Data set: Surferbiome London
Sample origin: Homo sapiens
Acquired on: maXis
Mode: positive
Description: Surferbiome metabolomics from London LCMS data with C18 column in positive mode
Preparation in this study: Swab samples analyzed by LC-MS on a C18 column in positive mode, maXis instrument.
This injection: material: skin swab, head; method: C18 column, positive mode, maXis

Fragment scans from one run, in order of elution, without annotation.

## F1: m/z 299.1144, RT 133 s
strong (>30%): 185.081 203.071 268.073 277.079
medium (5-30%): 154.070 191.110 194.058 209.080 245.125 259.072

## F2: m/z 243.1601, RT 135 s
strong (>30%): 86.096 95.047 95.087 125.095 127.075 153.094 197.129 207.142 225.111 225.151

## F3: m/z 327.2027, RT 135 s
strong (>30%): 89.061 133.087 327.204
medium (5-30%): 134.089 149.099 177.111 185.096 221.142 283.180 325.162

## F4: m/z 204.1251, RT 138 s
strong (>30%): 169.088 187.098
medium (5-30%): 123.082 151.077 188.100 204.125
weak (<5%): 95.087 105.070 124.085 170.093

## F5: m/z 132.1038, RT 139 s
strong (>30%): 86.097 132.104
medium (5-30%): 79.927 82.906

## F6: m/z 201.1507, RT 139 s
strong (>30%): 95.089 116.075 137.135 141.093 155.130 182.094 182.117 183.099 183.143 201.149

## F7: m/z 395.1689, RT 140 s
strong (>30%): 209.081 393.210
medium (5-30%): 151.082 167.068 195.104 201.075 210.083 213.162 220.085 379.195

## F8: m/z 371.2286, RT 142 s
strong (>30%): 89.061 133.087 187.095 371.231
medium (5-30%): 134.088 177.113 243.145 265.163 327.199 369.191

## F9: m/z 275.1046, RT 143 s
strong (>30%): 159.095 184.077 202.089 275.105
medium (5-30%): 160.063 160.094 168.085 199.098 205.126 241.145

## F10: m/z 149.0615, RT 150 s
strong (>30%): 149.061
medium (5-30%): 105.034 107.052 121.066
weak (<5%): 84.959 102.026 105.068 106.037 130.016 141.057

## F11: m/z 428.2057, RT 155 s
strong (>30%): 184.075 428.206
medium (5-30%): 104.108 410.196
weak (<5%): 185.077 227.132 245.138 253.104 258.111 327.199

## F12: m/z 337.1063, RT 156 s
strong (>30%): 337.106
medium (5-30%): 159.104 321.140
weak (<5%): 84.083 154.055 154.937 171.120 179.061 231.111 250.095

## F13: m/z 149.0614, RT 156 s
strong (>30%): 149.061
medium (5-30%): 105.036
weak (<5%): 94.976 97.008 97.993 106.040 108.052 112.960 118.014 134.017

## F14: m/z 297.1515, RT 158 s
strong (>30%): 107.048 123.047 165.090 195.101 199.076 225.103 278.154 279.144 281.137 295.159

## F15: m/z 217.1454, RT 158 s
strong (>30%): 217.145
medium (5-30%): 97.103 119.086 129.052 155.110 165.095 173.080 181.089 183.102 201.113

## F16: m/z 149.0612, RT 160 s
strong (>30%): 149.061
medium (5-30%): 105.036 139.114
weak (<5%): 84.960 88.953 90.932 91.052 94.903 106.037 121.101

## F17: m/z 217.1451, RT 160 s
strong (>30%): 125.098 153.092 155.071 155.107 157.120 173.079 183.105 189.096 201.112 217.145

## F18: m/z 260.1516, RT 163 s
strong (>30%): 207.104 225.115 243.125 260.154
medium (5-30%): 161.097 163.109 179.109 184.106 217.100 227.129

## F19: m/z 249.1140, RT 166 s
strong (>30%): 189.090 249.113
medium (5-30%): 141.093 144.062 171.081 187.080 193.105 213.150 221.122 230.118

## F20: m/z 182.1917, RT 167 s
strong (>30%): 182.192
medium (5-30%): 123.082 165.094
weak (<5%): 100.114 107.087 115.946 121.105 125.061 150.042 173.081

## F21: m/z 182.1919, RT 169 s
strong (>30%): 182.191
medium (5-30%): 83.050 107.085 109.104 119.089 123.047 123.081 135.113 147.079 165.094

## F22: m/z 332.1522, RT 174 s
strong (>30%): 149.061
medium (5-30%): 137.065 150.065 151.078 211.080 237.091 277.123 295.134 313.148
weak (<5%): 149.092

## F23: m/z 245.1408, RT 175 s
strong (>30%): 97.103 123.082 125.098 129.057 159.047 163.111 209.121 209.157 227.130 245.140

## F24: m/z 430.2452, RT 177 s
strong (>30%): 216.126 430.244
medium (5-30%): 88.076 118.092 123.121 217.124 267.167 303.158 392.254 428.228

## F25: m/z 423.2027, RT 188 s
strong (>30%): 167.072
medium (5-30%): 181.085 193.087 205.085 355.157 356.155 387.183 405.192 406.198 423.202

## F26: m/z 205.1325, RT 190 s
strong (>30%): 205.132
medium (5-30%): 82.979 137.068 161.026 171.104 172.068 178.122 189.115 195.060 202.091

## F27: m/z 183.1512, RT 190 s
strong (>30%): 156.141 183.151
medium (5-30%): 157.142
weak (<5%): 85.066 100.078 125.061 137.098 155.051 165.093 167.108

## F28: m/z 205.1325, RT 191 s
strong (>30%): 205.134
medium (5-30%): 99.085 123.047 171.103 173.067 178.123 185.090 187.085 189.115 194.067

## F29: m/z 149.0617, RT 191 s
strong (>30%): 149.062
medium (5-30%): 105.034
weak (<5%): 88.013 130.999 131.090

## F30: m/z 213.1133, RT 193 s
strong (>30%): 106.039 149.060 150.065
medium (5-30%): 105.034 149.097 151.067 213.113
weak (<5%): 107.040 121.104 154.124

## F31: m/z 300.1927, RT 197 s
strong (>30%): 223.133 265.144 281.172 283.155 300.194
medium (5-30%): 90.056 95.085 101.058 133.105 282.183

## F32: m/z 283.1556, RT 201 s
strong (>30%): 99.045 223.134 265.142 266.147 267.122 283.156
medium (5-30%): 101.059 177.130 205.122 249.116

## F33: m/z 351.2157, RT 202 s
strong (>30%): 351.215
medium (5-30%): 95.085 109.027 163.108 235.096 293.142 332.230 334.239 349.163 349.199

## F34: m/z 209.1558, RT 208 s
strong (>30%): 105.035 149.062
medium (5-30%): 133.103 151.113 153.092 209.155
weak (<5%): 99.044 127.078 181.089 191.143

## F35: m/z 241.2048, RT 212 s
strong (>30%): 123.119 241.204
medium (5-30%): 119.082 140.148 154.125 161.097 165.092 208.101 223.135 225.111

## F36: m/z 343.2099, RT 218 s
strong (>30%): 105.035 163.077 291.197
medium (5-30%): 123.045 181.048 183.104 289.177 307.196 307.225 309.170

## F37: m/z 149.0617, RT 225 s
strong (>30%): 105.035 149.061
weak (<5%): 95.029 130.970 132.002 133.877

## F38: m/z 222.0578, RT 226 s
strong (>30%): 222.058
medium (5-30%): 92.056 111.079 119.049 137.098 165.051 165.095 210.052 210.095
weak (<5%): 182.119

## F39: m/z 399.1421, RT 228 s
strong (>30%): 200.077
medium (5-30%): 91.056 111.083 142.087 155.017 171.099 183.099 201.075 231.141 397.188

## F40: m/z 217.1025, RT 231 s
strong (>30%): 200.077
medium (5-30%): 91.058 149.087 155.018 182.164 186.071 199.143 200.104 201.082 202.074

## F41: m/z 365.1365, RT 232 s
strong (>30%): 365.142
medium (5-30%): 97.066 159.074 181.082 183.111 195.102 267.156 292.197 293.216 363.220

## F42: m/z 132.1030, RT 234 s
strong (>30%): 86.097 132.102
medium (5-30%): 104.062 105.070 115.961

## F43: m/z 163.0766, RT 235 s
strong (>30%): 105.035 163.077
weak (<5%): 76.054 80.076 83.084 105.008 106.038 127.077 143.002 151.069

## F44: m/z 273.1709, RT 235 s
strong (>30%): 123.086 125.097 150.093 153.091 167.105 171.102 181.084 197.097 226.217 273.174

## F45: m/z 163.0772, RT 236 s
strong (>30%): 105.035 163.077
weak (<5%): 81.033 91.071 97.098 100.861 106.038 117.073 124.167 153.973

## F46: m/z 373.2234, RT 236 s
strong (>30%): 93.072 149.061 354.226 373.220
medium (5-30%): 109.064 111.080 189.111 209.119 353.196 371.171

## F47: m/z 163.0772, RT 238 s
strong (>30%): 105.035 163.077
medium (5-30%): 82.944 106.038 126.113 131.052 140.037 145.085 145.107 147.053

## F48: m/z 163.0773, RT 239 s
strong (>30%): 105.035 163.077
medium (5-30%): 106.036
weak (<5%): 89.933 89.997 106.859 135.041 137.103 152.043 159.021

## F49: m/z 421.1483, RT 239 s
strong (>30%): 421.150
medium (5-30%): 419.246
weak (<5%): 153.089 165.128 210.086 241.123 261.108 283.155 290.174 401.247

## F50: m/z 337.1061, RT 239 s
strong (>30%): 337.106
medium (5-30%): 98.068 215.095 216.099 222.077 231.174 277.891 301.138 322.171 335.186

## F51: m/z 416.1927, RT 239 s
strong (>30%): 149.061
medium (5-30%): 105.035 181.126 233.102 245.143 379.245 383.206 399.170 399.207 414.337

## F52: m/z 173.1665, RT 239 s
strong (>30%): 131.086 137.137 173.167
medium (5-30%): 109.103 114.068 117.101 130.163 155.108 156.108 156.134

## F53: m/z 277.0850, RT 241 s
strong (>30%): 277.085
medium (5-30%): 99.080 105.072 197.134 202.079 214.151 225.175 248.081 259.142 267.050

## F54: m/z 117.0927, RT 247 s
strong (>30%): 110.178

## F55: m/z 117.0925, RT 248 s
strong (>30%): 99.041
medium (5-30%): 84.058

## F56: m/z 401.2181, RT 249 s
strong (>30%): 401.219
medium (5-30%): 97.100 125.097 171.103 181.120 189.115 213.117 228.132 383.204 387.241

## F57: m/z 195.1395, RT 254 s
strong (>30%): 100.905 101.059 111.092 111.113 117.070 135.116 139.083 169.121 174.079 195.141

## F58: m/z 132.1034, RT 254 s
strong (>30%): 86.098 132.103
medium (5-30%): 87.101 113.965 114.094 120.950 125.975

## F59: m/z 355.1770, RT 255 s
strong (>30%): 175.114 235.135
medium (5-30%): 109.066 147.120 169.092 236.138 295.159 321.161 353.195 353.234

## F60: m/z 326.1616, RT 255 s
strong (>30%): 149.061
medium (5-30%): 99.044 99.057 105.033 143.071 159.103 199.153 211.137 291.203 308.190

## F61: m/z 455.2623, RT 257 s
strong (>30%): 239.127
medium (5-30%): 240.131 453.214 453.280
weak (<5%): 119.088 157.102 197.120 267.125 305.137 455.268

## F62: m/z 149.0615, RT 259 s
strong (>30%): 149.062
medium (5-30%): 105.034 106.039
weak (<5%): 80.046 107.104 123.084 138.990

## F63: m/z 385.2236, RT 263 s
strong (>30%): 125.099 171.101 183.100 257.189 349.201 366.166 367.210 367.236 383.203 385.223

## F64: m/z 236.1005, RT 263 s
strong (>30%): 86.938 95.065 124.993 147.120 171.084 203.103 225.112 227.059 227.091 236.101

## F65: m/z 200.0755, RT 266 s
strong (>30%): 91.055 109.106 155.019 163.111 200.075
medium (5-30%): 105.042 156.019 157.010 173.124 181.088

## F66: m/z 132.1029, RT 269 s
strong (>30%): 86.098 132.103
medium (5-30%): 80.076 86.117 92.976

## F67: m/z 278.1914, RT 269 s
strong (>30%): 105.071 204.094 205.101 278.192
medium (5-30%): 151.113 203.154 209.085 213.116 217.105 233.133

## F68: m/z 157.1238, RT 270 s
strong (>30%): 93.072 99.086 102.092 111.044 111.081 111.115 121.105 139.114 141.090 157.122

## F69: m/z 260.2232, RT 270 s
strong (>30%): 106.088 260.223
medium (5-30%): 88.076 199.171 200.173 242.216
weak (<5%): 107.090 215.091 227.169 243.126

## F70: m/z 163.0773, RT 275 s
strong (>30%): 105.035 163.077
medium (5-30%): 87.940 106.041 135.111 145.119 145.147

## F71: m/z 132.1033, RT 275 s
strong (>30%): 86.097 132.104
medium (5-30%): 113.065 113.970 118.910

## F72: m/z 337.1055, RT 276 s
strong (>30%): 337.106
medium (5-30%): 105.041 173.120 275.163 335.183
weak (<5%): 139.114 161.066 177.127 231.174 257.173

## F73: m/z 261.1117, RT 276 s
strong (>30%): 261.112
medium (5-30%): 88.078 92.058 106.088 149.063 189.169 199.193 208.111 233.161 242.180

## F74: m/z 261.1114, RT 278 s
strong (>30%): 261.112
medium (5-30%): 106.089 124.112 151.079 165.145 201.133 214.125 229.075 242.111 251.083

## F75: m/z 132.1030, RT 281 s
strong (>30%): 86.098 132.102
medium (5-30%): 87.100 113.061
weak (<5%): 109.009

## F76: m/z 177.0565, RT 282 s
strong (>30%): 149.024
medium (5-30%): 93.888 97.070 97.099 119.051 127.023 140.074 159.049 166.023 177.055

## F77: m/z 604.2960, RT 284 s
strong (>30%): 169.102 171.107 227.136 229.120 287.163 337.101 365.136 527.249 528.249 601.351

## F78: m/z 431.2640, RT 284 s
strong (>30%): 125.096 215.126 227.124 243.163 245.142 313.209 373.172 395.278 413.256 429.228

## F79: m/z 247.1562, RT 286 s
strong (>30%): 89.025 145.088
medium (5-30%): 90.027 135.029 146.092 163.098 164.100 191.095 201.150 247.155

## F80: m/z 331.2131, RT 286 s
strong (>30%): 149.061
medium (5-30%): 105.035 125.099 150.066 171.102 189.113 278.219 280.236 295.228 313.205

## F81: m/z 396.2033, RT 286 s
strong (>30%): 149.061 213.113
medium (5-30%): 150.065 151.078 214.115 221.122 361.241 377.262 379.174 380.178

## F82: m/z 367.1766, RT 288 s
strong (>30%): 105.035 149.061 201.114 365.136
medium (5-30%): 106.037 123.087 169.101 205.160 245.145 365.192

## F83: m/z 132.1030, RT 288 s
strong (>30%): 86.099 132.103
medium (5-30%): 87.079 87.101

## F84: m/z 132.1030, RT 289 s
strong (>30%): 86.098 132.103
medium (5-30%): 109.021 113.058 113.964 129.068
weak (<5%): 105.073

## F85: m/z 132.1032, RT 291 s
strong (>30%): 86.097 132.104
medium (5-30%): 87.102 97.993 99.094

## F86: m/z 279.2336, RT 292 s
strong (>30%): 95.087 109.104 191.091 279.235
medium (5-30%): 97.068 117.070 218.117 223.183 233.128 257.116

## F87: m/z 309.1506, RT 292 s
strong (>30%): 137.062 147.085 167.139 189.110 275.202 289.184 291.200 293.213 307.193 309.150

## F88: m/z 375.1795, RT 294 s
strong (>30%): 149.062 375.179
medium (5-30%): 105.036 125.098 155.107 164.074 195.038 298.249 357.229 373.215

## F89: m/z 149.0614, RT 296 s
strong (>30%): 149.060
medium (5-30%): 105.034
weak (<5%): 93.074 106.040 140.084

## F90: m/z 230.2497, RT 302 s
strong (>30%): 230.249
medium (5-30%): 75.077 105.035 143.036 150.067 190.119 212.104 212.243 219.082
weak (<5%): 182.128

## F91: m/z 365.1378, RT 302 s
strong (>30%): 348.257 365.138
medium (5-30%): 89.062 135.023 141.105 156.077 195.046 241.179 247.142 363.212

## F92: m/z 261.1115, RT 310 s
strong (>30%): 261.111
medium (5-30%): 109.102 127.113 151.101 157.057 175.153 208.114 244.167 245.182 249.108

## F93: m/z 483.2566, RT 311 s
strong (>30%): 483.257
medium (5-30%): 195.106 239.127 245.138 267.119 295.157 429.268 449.288
weak (<5%): 277.221 468.326

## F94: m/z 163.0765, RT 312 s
strong (>30%): 105.036 163.077
medium (5-30%): 91.058 98.048 124.001 130.043 135.113 152.073 154.996

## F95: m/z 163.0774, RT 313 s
strong (>30%): 163.076
medium (5-30%): 98.105 105.035 106.038 106.084 118.114 124.132 148.055

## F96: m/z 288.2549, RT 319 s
strong (>30%): 106.087 288.256
medium (5-30%): 88.076 107.091 115.043 227.202 270.247
weak (<5%): 86.106 109.104 167.072

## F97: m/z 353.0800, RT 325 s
strong (>30%): 353.077
medium (5-30%): 135.117 141.088 149.058 173.134 205.140 208.057 211.165 333.240 335.268

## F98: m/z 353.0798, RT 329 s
strong (>30%): 353.078
medium (5-30%): 105.034 133.105 175.137 317.181 319.218 335.224 337.238 346.654 351.221

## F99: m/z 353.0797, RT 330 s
strong (>30%): 353.080
medium (5-30%): 125.098 203.129 276.143 295.222 319.225 335.184 335.221 337.235 351.209

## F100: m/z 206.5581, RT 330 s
strong (>30%): 105.035 160.992 195.050
medium (5-30%): 109.067 179.003 189.164 194.095 196.977 197.015 204.051
